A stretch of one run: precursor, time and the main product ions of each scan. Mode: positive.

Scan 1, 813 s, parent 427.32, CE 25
LARGE [20-100%]: 106.979 110.934 118.965 122.162 148.013 154.023 197.128 198.984 283.758 324.328 351.142

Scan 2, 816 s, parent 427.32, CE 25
LARGE [20-100%]: 131.161 167.875 175.113 179.882 188.843 197.131 198.987 204.994 216.170 283.758 324.326 330.380 401.275

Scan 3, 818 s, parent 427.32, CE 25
LARGE [20-100%]: 126.939 127.913 158.117 160.112 163.811 192.091 197.126 198.985 199.948 237.827 241.953 242.783 252.841 283.758 284.083 324.326 326.698 338.331 398.238 418.019

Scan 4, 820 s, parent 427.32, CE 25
LARGE [20-100%]: 108.094 112.863 113.851 120.134 134.049 150.054 197.049 197.130 198.986 243.214 274.179 283.757 316.362 319.917 344.019 387.430 423.709

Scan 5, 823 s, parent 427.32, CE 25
LARGE [20-100%]: 108.102 111.965 179.203 179.820 197.130 198.991 206.953 212.029 240.114 243.927 279.146 283.757 306.945 351.319

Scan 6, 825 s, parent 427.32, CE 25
LARGE [20-100%]: 137.870 140.055 150.862 180.859 197.045 197.127 198.990 215.145 241.084 246.064 249.963 277.761 283.757

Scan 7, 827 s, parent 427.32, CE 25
LARGE [20-100%]: 139.053 155.192 197.028 197.128 198.988 221.883 226.856 242.218 283.758 286.710 288.928 324.327 345.792 353.192 357.270 419.001

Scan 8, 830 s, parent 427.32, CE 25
LARGE [20-100%]: 139.127 186.083 197.126 198.990 231.202 283.757 301.251 317.759 324.326 391.295 396.922 425.128

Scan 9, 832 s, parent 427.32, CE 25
LARGE [20-100%]: 112.151 172.053 173.113 197.126 198.986 278.699 283.757 294.814 318.169 324.327

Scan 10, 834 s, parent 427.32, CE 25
LARGE [20-100%]: 155.905 197.118 198.990 216.203 269.913 282.731 283.757 293.005 308.017 324.328 362.178 362.247

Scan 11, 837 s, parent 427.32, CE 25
LARGE [20-100%]: 125.113 133.922 148.985 149.971 172.153 197.125 198.102 198.987 228.255 237.881 262.901 282.195 283.757 324.327 372.188 400.115

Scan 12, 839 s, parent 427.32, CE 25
LARGE [20-100%]: 109.034 111.951 134.123 142.956 146.071 164.006 180.026 197.129 198.990 203.251 266.728 279.956 282.318 283.758 300.112 307.861 308.181 324.326 339.776 354.678
SMALL [0-20%]: 111.949

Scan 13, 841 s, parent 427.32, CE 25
LARGE [20-100%]: 108.135 123.070 152.960 160.137 173.165 197.130 198.989 199.919 242.962 283.757 324.327 325.170 335.983 407.189

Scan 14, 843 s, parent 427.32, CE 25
LARGE [20-100%]: 149.110 163.820 197.128 198.986 206.868 219.033 283.757 311.754 324.327 352.037 354.132 394.292

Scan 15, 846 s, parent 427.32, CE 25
LARGE [20-100%]: 121.101 148.875 184.850 197.126 198.989 233.815 271.196 283.757 297.272 307.931 324.327 372.726 388.739 424.065

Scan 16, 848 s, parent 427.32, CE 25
LARGE [20-100%]: 106.043 106.957 119.146 134.973 154.155 178.790 192.049 194.187 197.128 198.985 212.818 216.117 263.178 277.862 278.699 283.758 284.202 305.168 306.972 315.053 317.831 324.327 370.825

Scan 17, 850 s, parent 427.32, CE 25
LARGE [20-100%]: 156.948 172.002 197.129 198.985 235.118 254.259 268.721 280.307 283.758 293.006 324.328

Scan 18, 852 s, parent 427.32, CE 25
LARGE [20-100%]: 115.147 144.903 146.041 197.124 198.983 212.234 216.992 255.009 255.789 283.759 324.326 340.979 377.458 404.194

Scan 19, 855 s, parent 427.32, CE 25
LARGE [20-100%]: 121.008 146.864 183.230 197.130 198.986 198.995 199.149 220.222 224.945 227.755 252.742 278.723 283.757 296.708 324.327 324.855 346.810 365.728 400.399

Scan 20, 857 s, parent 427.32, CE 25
LARGE [20-100%]: 108.867 126.080 166.130 169.878 176.995 197.130 198.984 215.911 234.103 259.820 261.905 283.757 301.805 315.184 324.326 328.666 344.019 354.652

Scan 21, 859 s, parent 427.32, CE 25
LARGE [20-100%]: 164.958 178.205 196.917 197.130 198.982 200.060 208.220 226.810 259.075 264.120 283.758 324.326

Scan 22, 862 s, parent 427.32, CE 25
LARGE [20-100%]: 145.017 175.954 197.128 198.985 221.192 280.130 283.757 324.326 325.287 368.816 386.931

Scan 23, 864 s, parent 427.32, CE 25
LARGE [20-100%]: 106.021 159.078 167.024 188.999 197.123 197.201 198.987 198.994 206.181 239.285 283.757 292.979 308.749 324.328 354.733 382.658

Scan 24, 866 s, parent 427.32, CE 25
LARGE [20-100%]: 164.982 197.126 198.987 215.942 277.704 279.846 283.757 324.326 327.348

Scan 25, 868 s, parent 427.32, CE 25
LARGE [20-100%]: 105.105 138.930 169.184 170.849 181.203 182.888 197.127 198.985 199.008 203.009 245.932 283.757 286.799 295.862

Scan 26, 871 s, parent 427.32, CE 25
LARGE [20-100%]: 107.877 108.114 110.890 130.014 131.075 140.020 178.167 181.858 194.809 197.128 198.984 215.935 230.269 283.757 289.763 299.719 299.757 316.716 316.810 322.954 324.326 406.342 407.398 419.333 423.268

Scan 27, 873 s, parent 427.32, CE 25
LARGE [20-100%]: 107.073 107.920 138.182 145.116 161.943 168.174 197.125 197.204 198.991 230.890 283.757 296.358 309.153 319.391 404.174

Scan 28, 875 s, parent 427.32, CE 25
LARGE [20-100%]: 127.071 132.850 133.022 136.004 146.931 150.958 197.121 198.982 205.895 261.319 283.758 287.995 324.327 339.830 370.292 406.752

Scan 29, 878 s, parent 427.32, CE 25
LARGE [20-100%]: 120.877 132.997 191.989 197.131 198.987 211.836 242.212 269.967 283.758 324.326 346.763 351.868 398.478 399.945

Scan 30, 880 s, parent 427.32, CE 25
LARGE [20-100%]: 143.951 197.042 197.125 198.982 209.171 253.066 283.758 288.002 288.816 299.275 324.326 326.382 338.739

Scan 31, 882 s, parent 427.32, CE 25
LARGE [20-100%]: 131.885 142.130 155.071 161.193 197.047 197.127 198.986 226.985 240.835 275.755 277.753 283.758 303.125 324.326 351.056 351.903 358.115

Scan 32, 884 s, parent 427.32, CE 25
LARGE [20-100%]: 113.886 127.018 143.144 153.907 157.032 167.043 196.066 197.126 198.984 255.292 283.757 295.816 324.328 354.432 371.832 386.877 419.248

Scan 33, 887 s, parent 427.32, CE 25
LARGE [20-100%]: 105.091 128.135 132.845 139.962 197.124 198.985 242.823 243.749 246.794 249.928 261.767 283.757 283.854 288.802 324.327

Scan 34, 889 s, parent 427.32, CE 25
LARGE [20-100%]: 109.936 148.952 197.123 198.983 217.055 234.878 239.855 283.758 320.900 324.327 380.192 397.147 398.265 408.359

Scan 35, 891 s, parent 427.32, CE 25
LARGE [20-100%]: 109.983 131.018 171.161 181.834 197.121 198.986 206.870 249.311 258.966 283.757 324.327 338.229 347.098 413.789

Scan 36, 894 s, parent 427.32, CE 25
LARGE [20-100%]: 125.866 140.090 165.927 174.896 197.124 198.980 198.986 200.844 283.757 307.899 324.328 340.375 342.720 384.184 401.216 410.951 425.302

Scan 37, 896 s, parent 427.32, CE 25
LARGE [20-100%]: 106.986 113.876 154.931 197.126 198.981 214.918 283.757 298.218 300.260 324.327 332.698 384.086 391.047

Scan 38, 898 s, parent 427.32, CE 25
LARGE [20-100%]: 105.067 107.946 143.092 187.927 194.054 196.874 197.120 198.982 209.137 225.851 246.165 268.326 283.758 322.797 324.328 384.772 408.651

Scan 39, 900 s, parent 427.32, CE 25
LARGE [20-100%]: 129.073 164.937 185.068 188.174 197.118 198.065 198.988 207.865 221.234 270.276 283.757 289.277 311.209 324.327 374.243

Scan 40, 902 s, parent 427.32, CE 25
LARGE [20-100%]: 124.058 152.924 165.025 197.126 198.985 199.820 207.259 217.170 277.994 283.758 284.123 314.201 324.327 325.706 345.701

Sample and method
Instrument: Thermo LTQ XL
Method: reversed phase C18 UPLC, LTQ XL
Run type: pooled QC
This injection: chromatography: Reversed phase; ACQUITY UPLC BEH C18 (50 x 2.1mm,1.7um); material: Lung
Dataset: Tissue Lipidomic Profiling for Detection of Non-Small Cell Lung Cancer
Repository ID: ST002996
